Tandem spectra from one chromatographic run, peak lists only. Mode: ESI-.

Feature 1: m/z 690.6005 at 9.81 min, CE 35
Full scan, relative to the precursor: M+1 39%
m/z | Rel. Int.
83.0934 | 17
105.0583 | 15
107.0518 | 19
127.9510 | 16
181.7954 | 15
361.7227 | 16
388.3361 | 19
450.1168 | 18
496.4851 | 16
614.5853 | 100

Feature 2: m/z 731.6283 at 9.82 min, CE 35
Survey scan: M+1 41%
m/z | Rel. Int.
82.9540 | 15
84.0092 | 34
94.9507 | 9
107.0677 | 16
124.8850 | 9
232.8608 | 10
236.7746 | 12
259.9710 | 10
323.1223 | 10
351.2334 | 10
390.3717 | 12
457.3652 | 11
462.2881 | 22
463.2903 | 57
543.8792 | 10
552.3349 | 13
553.3414 | 53
594.3844 | 12
595.3873 | 51
646.6172 | 31
685.4390 | 100
685.4883 | 9

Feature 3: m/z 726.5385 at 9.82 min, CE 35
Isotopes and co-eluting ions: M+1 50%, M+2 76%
m/z | Rel. Int.
90.1141 | 11
91.1540 | 10
112.9856 | 39
115.5101 | 11
119.2087 | 10
156.6609 | 10
173.4003 | 45
173.4097 | 100
252.9529 | 12

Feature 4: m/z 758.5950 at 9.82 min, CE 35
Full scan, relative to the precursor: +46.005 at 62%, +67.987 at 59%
m/z | Rel. Int.
98.0594 | 5
100.9949 | 6
110.9750 | 100
123.9670 | 6
153.8858 | 7
172.9534 | 8
223.7711 | 9
330.2896 | 22
398.3752 | 10
426.1187 | 9
559.3837 | 12
712.4616 | 18
712.6461 | 11

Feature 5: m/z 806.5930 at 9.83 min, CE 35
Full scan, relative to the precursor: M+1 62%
m/z | Rel. Int.
100.9329 | 32
115.9200 | 29
158.9745 | 49
610.5094 | 4
627.5176 | 25
628.5203 | 100
742.6068 | 3
760.6163 | 61

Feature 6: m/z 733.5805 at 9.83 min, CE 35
m/z | Rel. Int.
103.0381 | 15
107.0178 | 17
107.0412 | 16
112.9139 | 18
112.9846 | 25
129.9370 | 17
130.9715 | 16
132.0173 | 17
281.8752 | 26
335.9436 | 28
522.2988 | 28
628.5217 | 100
688.5798 | 54

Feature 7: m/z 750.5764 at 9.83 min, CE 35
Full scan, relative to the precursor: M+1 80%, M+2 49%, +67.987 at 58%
m/z | Rel. Int.
92.8907 | 12
102.9561 | 100
107.0542 | 14
108.8591 | 15
114.8988 | 14
118.9157 | 17
150.9371 | 19
192.9257 | 20
212.8282 | 22
496.0458 | 25

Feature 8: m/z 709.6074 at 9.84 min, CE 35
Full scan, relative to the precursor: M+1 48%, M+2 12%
m/z | Rel. Int.
106.9783 | 39
112.9857 | 100
217.9775 | 42
282.7928 | 42
334.8811 | 41
377.6668 | 47
424.1227 | 51
503.5328 | 50
607.9724 | 46
663.6159 | 47

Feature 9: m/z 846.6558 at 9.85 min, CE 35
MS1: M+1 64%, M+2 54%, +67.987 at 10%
m/z | Rel. Int.
95.1274 | 9
97.1318 | 11
106.8522 | 12
118.8551 | 11
129.0517 | 14
147.1693 | 20
151.0814 | 15
160.9411 | 16
169.2100 | 17
178.9050 | 19
184.8333 | 15
428.9910 | 19
472.1996 | 20
846.6580 | 100

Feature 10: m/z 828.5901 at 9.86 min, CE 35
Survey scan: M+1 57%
m/z | Rel. Int.
103.1207 | 5
112.9849 | 100
124.9135 | 7
124.9184 | 9
180.9719 | 12
314.2262 | 9
351.0865 | 9

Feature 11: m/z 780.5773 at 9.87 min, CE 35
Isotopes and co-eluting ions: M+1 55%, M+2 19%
m/z | Rel. Int.
87.9478 | 3
88.0026 | 3
90.0227 | 3
100.9329 | 80
107.0606 | 6
115.9199 | 51
131.0503 | 4
158.9745 | 100
174.9547 | 7
176.9756 | 5
203.9630 | 4
206.9394 | 5
208.9389 | 5
291.7263 | 5
304.9117 | 11
668.3767 | 5
741.6727 | 5

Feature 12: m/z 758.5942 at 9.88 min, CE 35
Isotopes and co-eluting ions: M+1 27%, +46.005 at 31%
m/z | Rel. Int.
93.0849 | 5
94.0243 | 5
110.9750 | 100
124.0397 | 6
145.9525 | 7
161.0052 | 8
162.9914 | 9
330.2895 | 20
428.9385 | 10
543.7250 | 10
571.8221 | 11
595.9387 | 10
613.8101 | 10
689.8168 | 10
712.4584 | 15

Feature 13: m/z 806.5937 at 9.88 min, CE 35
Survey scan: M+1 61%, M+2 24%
m/z | Rel. Int.
100.9329 | 26
115.9199 | 20
158.9745 | 34
610.5101 | 4
627.5177 | 25
628.5204 | 100
742.6077 | 3
760.6167 | 60

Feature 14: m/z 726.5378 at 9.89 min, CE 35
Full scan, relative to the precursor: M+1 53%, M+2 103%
m/z | Rel. Int.
102.8697 | 47
112.9854 | 100
134.1031 | 41
150.0884 | 37
225.0739 | 56
362.7935 | 44
645.0595 | 49
705.0086 | 54

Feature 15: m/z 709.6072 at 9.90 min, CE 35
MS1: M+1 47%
m/z | Rel. Int.
112.9855 | 100
198.0107 | 84
431.5011 | 72
459.3648 | 75
543.4387 | 77

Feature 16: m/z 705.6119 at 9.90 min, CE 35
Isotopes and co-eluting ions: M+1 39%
m/z | Rel. Int.
84.0091 | 86
158.0197 | 18
342.2907 | 21
345.2749 | 18
364.3588 | 23
508.2964 | 20
535.2263 | 21
535.7778 | 19
620.5989 | 100
626.3616 | 20

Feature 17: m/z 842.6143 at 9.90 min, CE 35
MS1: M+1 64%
m/z | Rel. Int.
100.9329 | 52
112.9852 | 11
115.9197 | 15
124.8338 | 12
158.9745 | 72
172.7889 | 16
251.8551 | 15
272.1623 | 16
380.6833 | 15
392.0175 | 17
676.8974 | 17
706.4988 | 33
778.5471 | 65
796.5588 | 100

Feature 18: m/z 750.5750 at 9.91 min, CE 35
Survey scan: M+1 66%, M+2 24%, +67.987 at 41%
m/z | Rel. Int.
97.9276 | 23
102.9563 | 100
103.9991 | 25
172.8777 | 41
214.0651 | 48
515.6791 | 49
636.4560 | 46

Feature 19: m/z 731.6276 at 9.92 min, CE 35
m/z | Rel. Int.
84.0090 | 15
250.7334 | 8
298.7819 | 8
462.2886 | 20
463.2906 | 42
515.4108 | 8
552.3366 | 16
553.3409 | 51
595.3870 | 35
640.1341 | 8
646.6194 | 9
683.6370 | 9
685.4374 | 58
685.6469 | 100

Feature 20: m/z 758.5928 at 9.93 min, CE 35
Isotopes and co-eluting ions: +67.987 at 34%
m/z | Rel. Int.
85.8749 | 14
89.9878 | 14
110.9750 | 100
118.0489 | 25
150.1238 | 21
160.8600 | 23
332.0366 | 29
382.1685 | 26
430.0897 | 27
581.9948 | 30
712.4534 | 61

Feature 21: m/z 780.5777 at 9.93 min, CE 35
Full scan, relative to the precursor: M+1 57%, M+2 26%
m/z | Rel. Int.
100.9329 | 71
107.0903 | 2
107.1160 | 2
107.1209 | 2
115.9200 | 39
117.9698 | 3
130.9824 | 3
135.1757 | 3
158.9745 | 100
174.9546 | 6
185.1336 | 3
197.9360 | 3
208.1279 | 4
256.0183 | 3
265.0949 | 4
287.0761 | 4
304.9124 | 10
346.8435 | 5
379.7477 | 4
420.2998 | 4

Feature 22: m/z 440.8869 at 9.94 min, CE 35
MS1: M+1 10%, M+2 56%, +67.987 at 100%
m/z | Rel. Int.
139.8719 | 4
144.9515 | 4
146.9603 | 35
174.9551 | 100
183.1836 | 4
304.9125 | 84
355.8214 | 4
369.7098 | 4
405.4637 | 4

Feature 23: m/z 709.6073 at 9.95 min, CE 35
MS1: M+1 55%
m/z | Rel. Int.
112.9858 | 100
168.9902 | 35
195.1318 | 40
205.1201 | 37
229.9048 | 35
236.9571 | 40
501.6687 | 34

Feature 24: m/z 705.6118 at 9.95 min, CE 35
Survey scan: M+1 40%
m/z | Rel. Int.
84.0091 | 96
114.9912 | 45
192.2398 | 41
194.0392 | 48
196.0344 | 50
319.0500 | 44
334.9497 | 52
573.2367 | 53
620.5962 | 100
693.9299 | 48

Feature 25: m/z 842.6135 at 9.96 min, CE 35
m/z | Rel. Int.
100.9330 | 17
115.9206 | 16
119.8808 | 15
158.9741 | 31
170.9149 | 21
197.1802 | 21
410.4959 | 23
484.5232 | 21
689.9768 | 26
706.4996 | 38
778.5468 | 83
796.5607 | 100
825.2836 | 31

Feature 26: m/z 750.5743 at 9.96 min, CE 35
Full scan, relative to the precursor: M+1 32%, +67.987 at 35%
m/z | Rel. Int.
91.8752 | 15
102.9561 | 100
166.9032 | 29
234.9803 | 31
255.9476 | 34
401.8590 | 32
417.8183 | 37

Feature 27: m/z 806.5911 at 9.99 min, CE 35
m/z | Rel. Int.
100.9329 | 7
115.9200 | 5
158.9746 | 9
610.5104 | 3
627.5184 | 27
628.5209 | 100
742.6086 | 3
760.6171 | 57

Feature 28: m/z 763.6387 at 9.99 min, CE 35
m/z | Rel. Int.
403.3234 | 3
609.5084 | 2
627.5182 | 100
699.5580 | 4
701.5374 | 8
717.5679 | 50
727.6621 | 12

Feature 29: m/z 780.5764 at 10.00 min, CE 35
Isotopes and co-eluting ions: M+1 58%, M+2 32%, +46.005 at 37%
m/z | Rel. Int.
100.9330 | 43
104.8769 | 11
125.9461 | 15
158.9744 | 100
174.9547 | 32
189.8093 | 21
241.9754 | 20
243.0361 | 20
280.8741 | 23
300.2919 | 25
304.9124 | 53
588.7467 | 21

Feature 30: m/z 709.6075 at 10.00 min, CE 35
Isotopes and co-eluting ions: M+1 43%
m/z | Rel. Int.
107.0352 | 83
112.9856 | 100
134.8977 | 61
184.8821 | 54
209.2332 | 56
247.1238 | 68
379.2932 | 62
452.9432 | 57
474.4021 | 68
517.9008 | 60
539.4183 | 70
663.6541 | 65

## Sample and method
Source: Homo sapiens
MS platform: Obitrap ID-X Tribrid
Study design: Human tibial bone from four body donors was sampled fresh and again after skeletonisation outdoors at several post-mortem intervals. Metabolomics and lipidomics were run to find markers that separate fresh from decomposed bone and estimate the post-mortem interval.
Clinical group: deceased body donor
Method: HILIC, negative ESI, metabolomics
Time: 790 days post-mortem
Decomposition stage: Skeletonised
Material: tibial bone
Data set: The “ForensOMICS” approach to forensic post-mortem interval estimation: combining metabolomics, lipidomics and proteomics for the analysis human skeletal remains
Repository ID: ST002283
